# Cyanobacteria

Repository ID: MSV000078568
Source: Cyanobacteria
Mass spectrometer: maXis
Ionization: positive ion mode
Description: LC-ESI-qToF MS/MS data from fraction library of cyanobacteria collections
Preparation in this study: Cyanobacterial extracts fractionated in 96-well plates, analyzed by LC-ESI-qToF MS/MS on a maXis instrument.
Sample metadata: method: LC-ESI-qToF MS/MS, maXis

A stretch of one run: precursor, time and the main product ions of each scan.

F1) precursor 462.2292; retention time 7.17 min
high (> 20 %)	137.094 / 426.748 / 287.702 / 452.232 / 115.079 / 264.922 / 332.371 / 453.685 / 203.069 / 242.925 / 344.948 / 260.149 / 377.198 / 178.943 / 290.986 / 105.861 / 195.141 / 419.234 / 428.230 / 430.292 / 453.125 / 93.066 / 287.203 / 290.185 / 305.115 / 294.121 / 357.161 / 421.118 / 442.336 / 459.265 / 131.082 / 243.142 / 263.233 / 265.175 / 331.820 / 392.050

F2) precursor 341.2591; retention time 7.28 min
high (> 20 %)	341.264
mid (5–20 %)	338.344 / 286.238 / 327.720 / 158.988 / 305.246
low (≤ 5 %)	204.196 / 275.124 / 339.173 / 339.256 / 207.099 / 226.995 / 293.899 / 298.878 / 271.167 / 313.166 / 263.127

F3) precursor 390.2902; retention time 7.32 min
high (> 20 %)	390.296 / 262.177 / 261.208 / 302.207 / 250.176 / 373.293 / 262.206 / 372.289 / 290.204
mid (5–20 %)	297.177 / 343.225 / 301.198 / 263.183 / 388.284 / 163.182 / 192.137 / 291.209 / 293.190 / 221.177 / 303.211 / 262.107 / 192.945 / 387.867 / 292.149 / 319.205 / 182.088 / 278.208 / 139.073 / 191.103 / 220.166 / 236.164 / 264.054 / 301.061 / 377.271 / 311.259 / 344.223

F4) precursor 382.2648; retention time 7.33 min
high (> 20 %)	380.280 / 233.753 / 348.292 / 217.087 / 367.221 / 202.862 / 380.351 / 270.314 / 177.049 / 305.212 / 118.861 / 269.172 / 286.313 / 310.138 / 216.112 / 282.915 / 326.220 / 99.053 / 284.335 / 312.196 / 194.183 / 221.150 / 313.169 / 303.230 / 175.955 / 379.206 / 271.313 / 353.194

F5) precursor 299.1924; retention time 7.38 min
high (> 20 %)	164.162 / 258.279 / 297.235 / 279.231 / 181.157 / 255.219 / 280.237 / 201.074 / 123.115 / 127.147 / 215.180 / 183.137 / 281.247 / 174.104 / 259.171 / 268.034 / 151.145 / 162.111 / 133.099 / 243.212 / 286.927 / 261.180 / 220.937 / 193.155 / 127.075 / 253.255 / 232.937 / 185.115

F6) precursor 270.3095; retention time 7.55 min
high (> 20 %)	244.864 / 191.045 / 161.131 / 242.137 / 261.179 / 179.174 / 158.968 / 230.245 / 161.053 / 246.031 / 186.095 / 223.209 / 248.905 / 246.224 / 167.141 / 241.005 / 149.021 / 194.011 / 231.246 / 147.115 / 189.159 / 204.888 / 244.257 / 268.304

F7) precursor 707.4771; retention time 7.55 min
high (> 20 %)	593.839 / 617.254 / 650.302 / 405.214 / 294.904 / 359.191 / 150.031 / 619.382 / 632.273 / 515.298 / 136.080 / 149.016 / 175.957 / 278.167 / 548.054 / 226.953 / 369.226 / 703.437 / 630.364

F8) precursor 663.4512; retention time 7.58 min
high (> 20 %)	226.957 / 376.884 / 607.403 / 158.961 / 376.313 / 417.835 / 184.031 / 469.755 / 300.111 / 399.875 / 337.217 / 577.122 / 311.215 / 375.216 / 389.236 / 479.167

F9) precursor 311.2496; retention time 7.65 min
high (> 20 %)	309.132 / 309.203 / 309.236 / 226.955 / 127.115 / 218.201 / 161.144 / 239.229 / 308.742 / 239.864 / 175.963 / 291.891 / 215.992 / 285.967 / 291.174 / 309.288 / 110.062 / 143.113 / 173.016 / 190.996 / 205.111 / 159.042 / 103.905

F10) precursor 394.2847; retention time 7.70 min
high (> 20 %)	392.314 / 276.191 / 374.310 / 318.214 / 348.002 / 197.073 / 246.137 / 337.189 / 170.969 / 222.143 / 347.185 / 136.069 / 207.157 / 322.250 / 290.203
mid (5–20 %)	275.182 / 264.190 / 277.190 / 311.163

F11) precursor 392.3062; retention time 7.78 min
high (> 20 %)	221.175 / 250.178 / 374.303 / 290.208 / 222.180 / 220.167
mid (5–20 %)	236.162 / 238.177 / 249.206 / 251.180 / 375.306 / 278.209 / 178.120 / 192.140 / 264.192 / 150.088 / 194.111 / 177.125 / 164.102 / 237.163 / 136.072 / 276.194 / 206.149 / 223.184 / 291.211 / 137.082
low (≤ 5 %)	347.315 / 94.030 / 390.297 / 122.058 / 179.135 / 138.056 / 108.042 / 376.309 / 345.246 / 151.091

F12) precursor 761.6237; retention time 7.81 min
high (> 20 %)	392.313 / 393.317
mid (5–20 %)	221.175 / 374.302
low (≤ 5 %)	276.191 / 250.176 / 262.176 / 394.314 / 178.120 / 150.090 / 164.103 / 179.124

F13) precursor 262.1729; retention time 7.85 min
high (> 20 %)	203.091 / 107.071 / 156.058 / 157.022 / 257.053 / 259.285 / 163.090 / 161.063 / 233.138 / 179.963 / 199.148 / 185.110 / 201.051 / 260.296 / 132.958 / 235.090 / 260.173 / 256.170 / 221.149 / 254.135

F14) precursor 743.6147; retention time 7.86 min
high (> 20 %)	374.300
mid (5–20 %)	375.303 / 392.310 / 376.311 / 262.179 / 336.328 / 393.315
low (≤ 5 %)	377.312 / 263.180 / 372.281 / 326.079 / 146.088 / 378.268 / 212.199 / 373.298 / 339.340 / 694.185 / 175.150 / 203.114 / 376.088 / 162.138 / 394.322 / 136.075 / 679.325 / 243.899

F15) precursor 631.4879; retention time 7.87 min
high (> 20 %)	262.177 / 392.312 / 263.180 / 393.315
mid (5–20 %)	263.126
low (≤ 5 %)	394.319 / 264.183 / 374.304 / 250.175

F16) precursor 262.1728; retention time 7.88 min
high (> 20 %)	262.177
mid (5–20 %)	259.281 / 258.285 / 260.284 / 184.025 / 135.125 / 258.322 / 175.087 / 190.138
low (≤ 5 %)	206.910 / 186.054 / 196.115 / 98.979 / 252.134 / 135.046 / 162.100 / 260.202 / 260.234 / 148.960 / 175.145 / 194.932

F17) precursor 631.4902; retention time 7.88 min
high (> 20 %)	262.178 / 392.312
mid (5–20 %)	393.314 / 263.178 / 263.121 / 362.931 / 390.278 / 222.077
low (≤ 5 %)	286.165 / 136.071 / 277.176 / 414.332 / 445.186 / 432.250 / 538.363 / 374.302 / 327.929 / 494.831 / 237.155 / 298.118 / 301.174 / 376.297 / 203.142 / 158.973 / 394.310 / 226.953 / 507.086 / 392.203 / 265.106 / 599.361

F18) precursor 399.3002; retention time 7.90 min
high (> 20 %)	396.326 / 133.083 / 317.199 / 202.092 / 151.150 / 379.354 / 342.186 / 207.097 / 213.112 / 286.332 / 286.304 / 284.152 / 362.269 / 209.118 / 293.276 / 358.894 / 359.094 / 247.169 / 147.074 / 353.250 / 303.227 / 357.896 / 396.370 / 318.202

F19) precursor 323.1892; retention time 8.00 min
high (> 20 %)	321.242 / 321.195 / 307.274 / 103.074 / 188.110 / 95.109 / 122.057 / 136.073 / 221.147 / 177.128 / 225.143 / 190.116 / 254.221 / 174.145 / 279.061 / 199.140 / 276.206 / 121.097 / 210.157 / 290.243 / 181.071 / 279.227 / 289.216 / 267.160 / 180.175 / 230.200 / 282.072 / 282.868 / 321.129 / 113.939 / 249.200 / 265.246 / 277.214

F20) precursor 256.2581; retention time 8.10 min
high (> 20 %)	137.963 / 85.865 / 237.217 / 157.097 / 237.177 / 191.182 / 176.158 / 102.088 / 139.035 / 214.910 / 157.117 / 158.152 / 241.145 / 163.902 / 187.145 / 188.990 / 156.868 / 200.197 / 232.022 / 67.990 / 177.171 / 236.938 / 179.087 / 254.235 / 107.967 / 211.129 / 95.086 / 207.171 / 233.264 / 231.053

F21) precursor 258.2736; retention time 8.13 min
high (> 20 %)	256.263
mid (5–20 %)	111.079 / 123.119 / 241.847 / 187.150 / 190.981 / 199.159 / 161.131
low (≤ 5 %)	255.273 / 102.091 / 175.113 / 240.266 / 256.759

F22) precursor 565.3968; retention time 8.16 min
high (> 20 %)	226.951 / 362.925 / 294.943 / 118.077 / 430.906 / 109.097 / 133.097 / 461.258 / 563.359 / 344.808 / 483.842 / 158.962 / 264.135 / 362.019 / 393.201 / 428.312 / 465.925 / 562.398 / 290.924 / 490.352 / 493.296 / 519.323 / 263.121 / 413.652 / 500.733 / 536.421 / 185.097 / 193.116 / 280.233 / 436.956 / 456.900 / 547.351 / 262.175 / 122.055 / 378.304 / 563.295

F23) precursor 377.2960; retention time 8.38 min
high (> 20 %)	295.164 / 375.294 / 230.959 / 131.086 / 153.160 / 253.223 / 174.093 / 367.302 / 172.960 / 295.130 / 315.062 / 336.196 / 307.152 / 375.368 / 374.306

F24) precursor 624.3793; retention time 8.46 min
high (> 20 %)	624.388
mid (5–20 %)	565.403 / 566.413
low (≤ 5 %)	226.949 / 535.394 / 555.350 / 115.010 / 556.359 / 137.096 / 486.212 / 509.387 / 536.393 / 489.047 / 325.278 / 441.255 / 490.117 / 509.346 / 567.411 / 250.966 / 165.122 / 220.930 / 232.137 / 309.199 / 354.300 / 292.267 / 337.283 / 608.252 / 620.412 / 144.871 / 279.167 / 413.287 / 429.845 / 538.395 / 542.336 / 584.244 / 492.199

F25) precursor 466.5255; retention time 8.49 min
high (> 20 %)	466.530
mid (5–20 %)	262.139 / 214.219 / 324.324 / 126.895 / 441.142 / 229.042 / 270.313 / 449.260 / 353.259 / 214.246

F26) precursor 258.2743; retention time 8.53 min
high (> 20 %)	256.298 / 256.263 / 189.162 / 99.098 / 245.132 / 233.049 / 182.985 / 95.090 / 192.066 / 213.120 / 227.121 / 199.854 / 225.176 / 107.089 / 115.079 / 161.126 / 191.989 / 256.052 / 240.283 / 241.271

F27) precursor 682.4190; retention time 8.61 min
high (> 20 %)	682.427
mid (5–20 %)	623.445 / 624.454 / 593.436
low (≤ 5 %)	407.119 / 622.377 / 331.188 / 459.856 / 249.181 / 614.245 / 563.367 / 133.080 / 551.333 / 288.908 / 294.931 / 354.292 / 397.220 / 630.317 / 243.204 / 405.274 / 680.475 / 397.304 / 625.454 / 209.132 / 272.930 / 521.311 / 465.199 / 594.478 / 319.154 / 374.049 / 499.267 / 286.302 / 307.008 / 579.827 / 420.329 / 158.956

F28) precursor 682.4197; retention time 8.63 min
high (> 20 %)	623.451 / 624.455
mid (5–20 %)	625.461 / 650.415 / 679.434 / 369.299 / 594.451 / 362.933 / 353.268 / 593.441 / 223.167 / 226.953 / 375.243 / 415.247 / 261.041 / 358.207 / 376.321 / 388.989 / 407.115 / 411.165 / 177.099 / 242.920 / 553.256 / 680.916 / 522.597 / 566.873 / 591.357 / 640.421 / 130.894 / 449.028 / 218.920 / 381.298 / 548.892 / 677.464 / 406.958 / 533.368

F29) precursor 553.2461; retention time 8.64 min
high (> 20 %)	553.253
mid (5–20 %)	373.276 / 205.079 / 216.925 / 310.267 / 515.099 / 510.061 / 362.927 / 403.313 / 157.062 / 329.170 / 420.888 / 90.976 / 403.181 / 189.030 / 486.388
low (≤ 5 %)	226.949 / 418.877 / 448.830 / 419.181

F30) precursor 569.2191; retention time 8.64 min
high (> 20 %)	226.951 / 533.340 / 137.096 / 362.923 / 158.963 / 466.547 / 376.312 / 427.204 / 512.798 / 282.265 / 354.232 / 427.998 / 488.470 / 501.293 / 242.010 / 467.523 / 519.091

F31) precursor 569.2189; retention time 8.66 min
high (> 20 %)	226.951 / 435.170 / 362.931 / 158.966 / 551.418 / 498.912 / 567.149 / 434.874 / 313.290 / 332.770 / 430.909 / 567.518 / 294.928 / 363.939 / 538.003 / 252.134 / 342.358 / 436.178 / 458.330 / 482.393 / 221.144 / 279.231 / 567.433 / 453.299 / 180.883 / 297.037 / 160.960 / 169.085 / 423.887 / 509.006 / 540.512 / 426.324 / 553.402 / 299.192

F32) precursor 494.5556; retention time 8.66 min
high (> 20 %)	288.920 / 346.295 / 492.387 / 270.307 / 325.192 / 227.962 / 356.901 / 226.953 / 279.234 / 342.199 / 459.379 / 491.325

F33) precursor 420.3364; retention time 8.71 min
high (> 20 %)	290.208 / 249.206 / 402.335 / 248.196 / 206.148 / 250.209 / 278.209 / 264.191 / 207.150 / 292.244 / 267.272 / 291.216 / 164.104
mid (5–20 %)	274.964 / 403.717 / 122.059 / 219.168 / 226.956 / 318.235 / 195.127 / 350.888 / 418.308 / 151.095 / 177.116 / 192.097 / 357.202 / 123.033 / 266.209 / 304.211 / 392.333 / 220.934 / 235.909 / 329.210 / 335.273 / 252.912 / 265.202

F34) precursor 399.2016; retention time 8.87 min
high (> 20 %)	339.279 / 153.125 / 316.224 / 332.185 / 133.977 / 298.352 / 187.033 / 373.251 / 136.119 / 180.108 / 216.890 / 286.316 / 233.905 / 319.158 / 356.277 / 397.423 / 397.338 / 289.917 / 396.279 / 374.989

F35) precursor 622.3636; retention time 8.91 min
high (> 20 %)	592.361 / 590.343 / 593.357

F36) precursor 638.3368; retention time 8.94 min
high (> 20 %)	226.948 / 636.383 / 436.161 / 449.024 / 540.359 / 417.246 / 606.393 / 414.867 / 131.004 / 303.913 / 622.809 / 557.050 / 227.956 / 346.895 / 295.173 / 499.922 / 583.533 / 217.081 / 419.045 / 498.903 / 268.966 / 399.210 / 401.305 / 445.215 / 547.769 / 607.055 / 242.928 / 437.871 / 503.198 / 591.343 / 635.474 / 363.934 / 362.925 / 430.906

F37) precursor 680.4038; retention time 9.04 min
high (> 20 %)	650.406 / 648.389 / 651.409 / 513.338 / 649.385 / 582.102 / 634.362 / 135.003 / 381.275 / 423.265 / 632.849 / 302.212 / 135.040 / 586.369 / 601.542 / 404.354 / 404.846 / 665.398 / 204.080 / 269.156 / 301.212 / 221.156 / 445.220 / 619.371 / 146.045 / 207.102 / 478.084 / 483.323 / 498.291 / 451.280 / 477.332 / 616.404 / 622.448 / 365.292 / 652.401 / 678.437

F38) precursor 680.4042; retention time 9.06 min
high (> 20 %)	650.402 / 513.343 / 509.344 / 648.387 / 651.405

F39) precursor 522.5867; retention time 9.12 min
high (> 20 %)	522.594
low (≤ 5 %)	270.314 / 513.159 / 520.578 / 251.142 / 274.132 / 520.525 / 259.208 / 467.373 / 257.210 / 393.880 / 520.311 / 111.081 / 257.174 / 215.173 / 323.185 / 519.821 / 405.302 / 218.103 / 273.967 / 451.140 / 490.316 / 491.829 / 519.286 / 481.270 / 388.853

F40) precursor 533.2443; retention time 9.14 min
high (> 20 %)	515.246 / 531.378 / 516.246 / 180.080 / 111.079 / 501.219 / 170.062 / 324.177 / 506.256 / 119.085 / 206.097 / 169.123 / 530.525 / 531.314 / 362.920 / 486.203 / 518.239 / 207.102 / 490.232 / 402.222 / 144.089 / 487.244 / 398.217 / 485.227 / 477.220 / 499.300 / 135.079 / 500.216 / 501.311 / 531.445 / 310.170 / 163.049 / 210.091 / 239.137 / 434.254 / 197.114
